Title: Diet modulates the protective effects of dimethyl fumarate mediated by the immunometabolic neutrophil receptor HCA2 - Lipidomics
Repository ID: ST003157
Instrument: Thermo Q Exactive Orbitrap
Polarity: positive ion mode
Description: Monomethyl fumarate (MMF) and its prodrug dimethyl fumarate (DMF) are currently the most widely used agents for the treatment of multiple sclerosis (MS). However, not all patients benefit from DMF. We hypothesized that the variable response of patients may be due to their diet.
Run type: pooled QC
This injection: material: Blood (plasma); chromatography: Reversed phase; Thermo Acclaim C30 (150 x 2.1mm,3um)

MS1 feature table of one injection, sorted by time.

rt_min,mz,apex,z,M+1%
20.49,813.694,3.1e6,-,-
20.54,627.534,1.1e7,-,-
20.54,979.770,7.5e6,1,98
20.54,563.503,7.5e6,1,41
20.54,839.710,6.9e6,1,70
20.54,561.487,6.6e6,1,39
20.54,1747.477,6.3e6,-,-
20.54,587.503,4.8e6,-,-
20.54,589.519,4.6e6,1,51
20.54,1722.467,4.1e6,-,-
20.54,653.549,3.8e6,-,-
20.54,1860.518,3.2e6,1,157
20.54,537.488,3.1e6,-,-
20.59,1077.929,1.0e7,1,82
20.59,651.534,7.7e6,1,48
20.59,1857.579,6.3e6,-,-
20.59,1767.535,5.7e6,1,106
20.59,945.720,4.9e6,-,-
20.59,963.819,4.3e6,-,-
20.59,966.822,3.8e6,-,-
20.59,926.661,3.3e6,-,-
20.64,1741.519,1.3e7,1,124
20.64,1026.847,1.2e7,1,68
20.64,1051.913,7.1e6,1,78
20.64,954.829,4.2e6,-,-
20.64,962.815,4.2e6,-,-
20.68,1703.504,9.3e6,1,121
20.68,831.744,8.5e6,-,-
20.68,1694.523,4.7e6,-,-
20.68,890.794,2.1e6,-,-
20.73,495.441,7.3e6,-,-
20.73,521.457,5.7e6,-,-
20.73,839.747,5.1e6,-,-
20.73,801.694,4.2e6,1,78
20.77,1761.579,1.3e7,-,-
20.77,875.675,7.3e6,-,-
20.77,916.810,6.9e6,-,-
20.77,1834.588,5.9e6,-,-
20.77,942.825,3.5e6,-,-
20.77,339.289,1.1e6,-,-
20.81,947.728,3.2e6,-,-
20.81,918.815,2.1e6,-,-
20.86,1003.850,9.3e6,-,-
20.90,589.519,1.4e7,-,-
20.90,1814.534,1.3e7,1,127
20.90,938.817,1.2e7,1,58
20.90,1745.551,7.9e6,-,-
20.90,1835.596,7.4e6,1,114
20.90,653.551,6.8e6,-,-
20.90,1719.530,6.5e6,-,-
20.90,537.488,5.6e6,-,-
20.90,1771.568,5.5e6,-,-
20.90,1840.548,4.7e6,-,-
20.90,964.833,4.6e6,-,-
20.90,921.730,3.0e6,1,80
21.00,940.831,1.3e7,1,60
21.00,754.728,1.2e7,-,-
21.00,1605.361,1.1e7,-,-
21.00,1004.863,9.9e6,1,64
21.00,702.618,9.7e6,1,55
21.00,537.524,6.8e6,-,-
21.00,1065.934,5.0e6,1,73
21.04,1286.153,6.0e6,-,-
21.09,1547.371,1.2e7,-,-
21.09,885.791,9.7e6,-,-
21.09,903.914,7.2e6,-,-
21.09,1552.325,4.9e6,-,-
21.09,944.843,4.0e6,-,-
21.13,1524.375,1.2e7,-,-
21.13,580.537,1.0e7,-,-
21.13,829.727,9.9e6,-,-
21.13,1813.612,5.9e6,-,-
21.13,1818.566,4.5e6,-,-
21.13,897.732,3.7e6,-,-
21.13,975.761,1.8e6,-,-
21.18,728.634,1.3e7,-,-
21.18,1549.385,1.3e7,1,123
21.18,1528.325,1.2e7,-,-
21.18,669.558,1.2e7,-,-
21.18,959.800,1.0e7,1,64
21.18,1079.946,6.1e6,1,88
21.18,367.336,1.5e6,-,-
21.22,981.868,1.3e7,-,-
21.22,591.535,7.2e6,1,42
21.22,966.846,1.6e6,-,-
21.27,287.273,1.2e7,-,-
21.27,1347.182,1.2e7,-,-
21.27,895.772,6.9e6,-,-
21.27,259.242,6.8e6,-,-
21.27,313.289,5.7e6,-,-
21.27,869.759,2.7e6,1,66
21.27,1349.184,2.1e6,-,-
21.27,711.547,1.4e6,-,-
21.31,808.775,9.6e6,-,-
21.31,2040.734,8.3e6,1,177
21.31,1325.192,7.4e6,1,97
21.31,563.540,6.9e6,1,43
21.31,591.570,4.0e6,-,-
21.31,509.493,3.5e6,-,-
21.31,921.789,2.7e6,-,-
21.36,537.524,1.4e7,1,35
21.36,782.760,1.3e7,-,-
21.36,589.555,8.9e6,-,-
21.36,834.791,8.1e6,-,-
21.36,860.807,5.9e6,1,83
21.36,742.648,5.0e6,-,-
21.36,1006.878,4.2e6,1,79
21.36,968.865,2.7e6,1,91
21.40,886.823,1.3e7,-,-
21.40,961.818,8.0e6,1,57
21.40,891.777,2.6e6,-,-
21.45,982.878,1.3e7,1,66
21.45,607.565,5.7e6,-,-
21.45,305.247,5.3e6,-,-
21.45,1345.163,5.1e6,-,-
21.45,677.614,2.5e6,-,-
21.45,912.837,1.8e6,-,-
21.50,1274.167,6.4e6,-,-
21.50,301.288,2.5e6,-,-
21.50,1221.132,2.3e6,-,-
21.50,1987.782,2.1e6,1,108
21.50,1288.179,1.6e6,-,-
21.54,369.376,1.3e7,-,-
21.54,719.652,1.1e7,1,27
21.54,1859.722,1.0e7,1,177
21.54,259.242,7.7e6,1,20
21.54,372.360,7.6e6,-,-
21.54,257.226,6.8e6,-,-
21.54,2562.342,6.7e6,-,-
21.54,273.257,6.5e6,1,24
21.54,2588.362,6.4e6,-,-
21.54,1211.144,6.1e6,1,121
21.54,328.797,5.0e6,-,-
21.54,299.273,3.3e6,-,-
21.54,327.304,2.5e6,-,-
21.54,271.241,1.6e6,-,-
21.54,386.377,1.3e6,-,-
21.54,2592.316,1.0e6,-,-
21.54,255.210,8.8e5,-,-
21.59,1968.740,1.2e7,1,154
21.59,1043.953,1.1e7,1,82
21.59,866.817,8.3e6,1,54
21.59,893.837,8.1e6,-,-
21.59,724.606,2.7e6,-,-
21.59,2619.335,2.3e6,-,-
21.59,923.803,1.9e6,-,-
21.63,537.524,1.2e7,1,44
21.63,944.863,1.1e7,1,68
21.63,589.555,1.1e7,1,45
21.63,1977.801,7.4e6,1,144
21.63,1372.188,5.9e6,1,100
21.63,1951.786,5.6e6,1,156
21.63,1994.748,4.9e6,1,186
21.63,1031.951,4.2e6,-,-
21.63,2015.815,3.9e6,1,116
21.63,841.762,3.7e6,-,-
21.63,1033.959,1.5e6,-,-
21.63,856.813,1.2e6,-,-
21.68,685.589,1.3e7,1,46
21.68,914.854,1.2e7,1,63
21.68,1334.173,1.2e7,1,104
21.68,970.879,8.5e6,1,74
21.68,654.619,7.0e6,-,-
21.68,867.778,6.8e6,1,76
21.68,633.582,6.1e6,1,42
21.68,815.746,5.8e6,1,54
21.68,1984.762,5.2e6,-,-
21.68,893.793,4.2e6,1,57
21.68,1945.739,3.9e6,1,81
21.68,919.809,3.6e6,-,-
21.68,1925.772,2.7e6,1,155
21.68,1287.173,1.6e6,-,-
21.68,372.371,1.1e6,-,-
21.73,1279.202,9.0e6,1,61
21.73,885.788,7.7e6,-,-
21.73,607.566,6.3e6,1,47
21.73,940.870,4.3e6,1,67
21.73,1008.896,3.2e6,1,58
21.73,1010.909,3.0e6,1,69
21.73,659.598,2.9e6,1,49
21.73,1129.011,2.8e6,-,-
21.73,661.613,2.2e6,-,-
21.73,1312.187,1.8e6,-,-
21.73,1046.969,1.7e6,-,-
21.73,1081.959,1.3e6,-,-
21.73,663.455,1.1e6,-,-
21.77,989.850,6.3e6,1,59
21.77,966.886,1.6e6,1,64
21.77,945.823,1.3e6,-,-
21.77,884.843,1.2e6,-,-
21.82,920.863,8.8e6,1,64
21.82,1968.820,4.9e6,-,-
21.82,832.812,2.7e6,-,-
21.82,643.602,1.9e6,-,-
21.82,535.545,9.7e5,-,-
21.87,591.571,1.0e7,-,-
21.87,946.879,8.6e6,1,67
21.87,287.273,6.9e6,-,-
21.87,972.894,6.7e6,1,67
21.87,1320.074,5.9e6,-,-
